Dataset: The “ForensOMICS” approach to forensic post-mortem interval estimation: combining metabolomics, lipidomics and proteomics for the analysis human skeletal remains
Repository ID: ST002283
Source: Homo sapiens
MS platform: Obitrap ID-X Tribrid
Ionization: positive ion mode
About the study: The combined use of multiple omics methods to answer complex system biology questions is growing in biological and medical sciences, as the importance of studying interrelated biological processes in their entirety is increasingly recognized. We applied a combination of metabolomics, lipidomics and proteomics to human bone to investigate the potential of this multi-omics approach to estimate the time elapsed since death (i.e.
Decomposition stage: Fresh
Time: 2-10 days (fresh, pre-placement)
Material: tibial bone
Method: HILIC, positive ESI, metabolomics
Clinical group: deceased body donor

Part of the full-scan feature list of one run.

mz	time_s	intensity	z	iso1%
621.8395	535	1.4e5	-	-
689.8265	535	7.8e4	-	-
893.7880	535	6.0e4	-	-
556.8578	535	4.8e4	-	-
442.8682	535	4.6e4	-	-
757.8137	535	7.8e4	-	-
825.8010	535	6.9e4	-	-
173.4622	536	8.6e4	-	-
435.2318	536	7.6e4	-	-
279.1418	536	7.0e4	-	-
370.2193	536	5.6e4	-	-
393.2239	536	4.6e4	-	-
907.3245	536	1.9e5	2	98
485.2821	536	4.1e4	-	-
736.8550	537	2.7e5	1	13
941.3181	537	1.7e5	-	-
839.3371	537	1.7e5	2	130
873.3307	537	1.6e5	-	-
205.0689	537	7.6e4	-	-
131.0810	537	6.5e4	-	-
173.4601	538	1.9e5	-	-
167.0785	538	1.8e5	-	-
975.3117	538	1.7e5	2	115
309.1524	538	1.6e5	1	16
805.3438	538	1.4e5	2	52
217.1041	538	1.3e5	-	-
393.2091	538	1.2e5	1	16
481.2607	538	1.2e5	-	-
305.1561	538	1.2e5	1	11
261.1300	538	1.1e5	-	-
349.1825	538	1.1e5	-	-
771.3502	538	1.1e5	-	-
140.0677	538	9.3e4	-	-
737.3566	538	8.5e4	-	-
173.0778	538	7.8e4	-	-
287.1817	538	7.7e4	-	-
668.8680	538	6.3e4	-	-
226.1656	538	4.8e4	-	-
359.2395	538	4.6e4	-	-
703.3629	538	4.4e4	1	31
437.2347	538	1.1e5	1	16
477.2421	538	8.5e4	-	-
525.2864	538	6.1e4	1	31
489.2058	538	5.9e4	-	-
569.3124	538	5.3e4	-	-
489.2420	538	5.2e4	-	-
324.1632	538	4.8e4	-	-
518.2684	538	4.5e4	-	-
253.1263	539	1.2e5	-	-
357.1527	539	7.0e4	-	-
161.1028	539	5.9e4	-	-
265.1262	539	4.5e4	-	-
330.2490	539	4.3e4	-	-
350.1792	539	1.5e5	1	22
299.2182	540	5.3e4	-	-
173.4621	540	9.1e4	-	-
608.8750	540	8.6e4	-	-
624.8453	540	6.6e4	-	-
692.8323	542	4.7e4	-	-
485.8657	542	4.6e4	-	-
162.0496	542	9.5e4	-	-
488.8713	542	5.5e4	-	-
442.8686	542	5.1e4	-	-
298.0240	542	4.8e4	-	-
501.9862	542	4.5e4	-	-
424.8963	542	4.0e4	-	-
420.8842	543	6.8e4	-	-
492.8830	543	4.2e4	-	-
218.9190	543	4.0e4	-	-
126.0545	543	2.1e5	-	-
440.2494	543	5.1e4	-	-
314.1336	543	4.6e4	-	-
463.1901	543	4.0e4	-	-
352.9773	544	6.7e4	-	-
299.2180	544	4.9e4	-	-
158.0919	544	4.4e4	-	-
301.1860	545	4.4e4	-	-
323.1680	546	6.6e4	-	-
451.2267	548	6.2e4	-	-
239.1106	548	4.3e4	-	-
270.1550	550	3.4e5	1	8
273.1659	550	3.2e5	1	11
160.0339	550	1.9e5	-	-
392.1899	550	1.3e5	1	21
380.1899	550	8.3e4	-	-
293.1574	550	7.9e4	-	-
296.0083	550	7.6e4	-	-
271.1754	550	7.5e4	-	-
492.2531	550	6.3e4	-	-
370.2079	550	5.6e4	-	-
336.1630	550	4.4e4	-	-
518.2682	550	4.4e4	-	-
350.1792	550	4.3e4	-	-
265.1261	550	2.0e5	-	-
243.1442	550	1.0e5	-	-
182.0893	550	9.4e4	-	-
350.9615	550	5.8e4	-	-
126.0544	551	1.9e5	-	-
448.1792	551	1.6e5	1	19
426.1975	551	9.2e4	1	31
858.0979	551	6.0e4	-	-
687.4303	551	5.1e4	-	-
800.0565	551	4.3e4	-	-
520.2836	551	4.2e4	-	-
279.1329	551	3.9e4	-	-
130.1585	552	3.1e5	-	-
343.1968	552	5.9e4	-	-
130.0857	552	1.5e5	-	-
136.0751	553	4.2e4	-	-
182.0805	554	1.8e5	1	12
369.2128	554	8.5e4	-	-
165.0540	554	7.2e4	-	-
362.0192	554	5.6e4	-	-
400.2183	554	4.2e4	-	-
117.1381	555	1.7e5	1	8
226.0442	555	1.2e5	-	-
242.1490	555	5.6e4	-	-
126.0544	556	2.4e5	-	-
184.9848	556	9.5e4	-	-
306.8931	556	1.0e5	-	-
139.9873	556	7.8e4	-	-
173.4598	556	7.0e4	-	-
143.9584	556	5.3e4	-	-
201.2399	556	5.2e4	-	-
340.1970	558	4.8e4	-	-
162.1119	558	2.0e5	1	8
187.1070	558	1.4e5	1	10
117.1382	558	1.3e5	-	-
203.1383	558	4.2e4	-	-
212.1022	561	4.6e4	-	-
231.1695	561	4.5e4	-	-
245.1487	561	9.3e4	-	-
497.2705	561	6.4e4	-	-
186.9803	562	4.2e4	-	-
513.2287	562	4.2e4	-	-
214.1291	563	8.9e4	-	-
265.1262	563	8.1e4	-	-
167.1536	563	6.7e4	-	-
129.1017	563	6.5e4	-	-
141.1381	563	4.8e4	-	-
213.1226	563	4.5e4	-	-
243.1443	563	6.8e4	-	-
308.8886	563	4.2e4	-	-
442.8687	564	4.8e4	-	-
421.8556	564	4.8e4	-	-
442.1922	565	1.1e5	-	-
329.1809	565	5.4e4	-	-
143.0810	566	4.8e4	-	-
301.2336	566	1.5e5	1	13
792.0590	566	1.1e5	-	-
174.1231	566	9.8e4	-	-
755.5287	566	8.9e4	2	61
139.1225	566	8.6e4	-	-
704.5086	566	8.4e4	-	-
335.2179	566	8.3e4	-	-
169.1693	566	8.1e4	-	-
194.0893	566	7.2e4	-	-
173.4621	566	6.7e4	-	-
539.2443	566	6.4e4	1	30
550.4174	566	5.9e4	-	-
172.1074	566	5.9e4	-	-
228.1334	566	5.6e4	-	-
197.6274	566	5.2e4	-	-
836.0842	566	5.0e4	-	-
992.7421	566	4.8e4	-	-
472.2754	566	4.4e4	-	-
708.5094	566	4.4e4	-	-
521.3341	566	4.4e4	-	-
687.9317	566	4.1e4	-	-
753.4688	566	3.9e4	-	-
126.0215	567	2.3e5	-	-
373.9476	567	5.9e4	-	-
148.0033	567	5.8e4	-	-
169.9852	567	3.0e5	-	-
305.9596	567	1.5e5	-	-
509.9214	567	6.5e4	-	-
237.9724	567	6.3e4	-	-
441.9345	567	5.8e4	-	-
286.1864	568	2.2e5	1	14
267.1420	568	7.1e4	-	-
400.2181	568	4.8e4	-	-
173.4587	568	4.5e4	-	-
356.2033	569	5.8e4	-	-
272.1596	570	5.6e4	-	-
335.1679	571	5.0e4	-	-
126.0545	573	2.6e5	-	-
362.9255	573	2.1e5	1	9
498.8999	573	1.7e5	-	-
294.9379	573	1.0e5	-	-
336.1632	573	8.3e4	-	-
634.8737	573	7.8e4	-	-
356.9086	573	7.2e4	-	-
492.8828	573	7.0e4	-	-
212.1023	573	5.9e4	-	-
770.8478	573	5.2e4	-	-
556.8578	573	5.1e4	-	-
488.8711	573	4.9e4	-	-
198.1194	573	4.8e4	-	-
430.9127	573	2.8e5	1	9
566.8866	573	1.2e5	-	-
